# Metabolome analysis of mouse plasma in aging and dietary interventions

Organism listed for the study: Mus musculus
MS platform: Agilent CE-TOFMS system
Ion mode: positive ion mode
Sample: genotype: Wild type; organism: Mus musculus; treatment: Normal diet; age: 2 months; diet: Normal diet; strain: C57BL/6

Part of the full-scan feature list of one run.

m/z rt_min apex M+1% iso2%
66.024 54.25 9.2e3 - -
66.493 54.27 5.2e3 - -
182.038 54.27 3.0e3 - -
97.216 54.27 2.5e3 - -
153.035 54.28 6.4e3 - -
107.069 54.28 4.3e3 - -
165.014 54.32 2.6e3 - -
68.071 54.33 2.6e3 - -
425.220 54.41 7.4e3 - -
67.025 54.41 3.2e3 - -
297.245 54.42 2.8e3 - -
67.275 54.43 2.8e3 - -
153.031 54.46 7.6e3 - -
107.073 54.46 3.2e3 - -
162.995 54.47 5.0e3 - -
66.983 54.47 3.2e3 - -
153.035 54.49 7.0e3 - -
165.014 54.50 2.6e3 - -
69.056 54.52 8.0e3 - -
55.037 54.55 1.0e4 - -
66.231 54.56 9.1e3 - -
66.606 54.61 4.7e3 - -
67.030 54.61 3.1e3 - -
267.228 54.65 2.6e3 - -
67.332 54.65 2.5e3 - -
66.342 54.66 6.9e3 - -
93.089 54.66 5.3e3 - -
162.990 54.66 4.1e3 - -
66.479 54.68 5.5e3 - -
68.019 54.68 4.1e3 - -
87.080 54.68 2.8e3 - -
55.037 54.69 1.0e4 - -
66.672 54.69 4.4e3 - -
68.071 54.70 2.7e3 - -
116.991 54.77 4.9e3 - -
66.024 54.81 8.9e3 - -
135.024 54.82 3.2e3 - -
67.257 54.82 3.0e3 - -
66.732 54.83 4.2e3 - -
66.983 54.83 3.4e3 - -
66.296 54.88 7.4e3 - -
93.054 54.90 4.4e3 - -
162.995 54.91 4.5e3 - -
67.342 54.93 2.6e3 - -
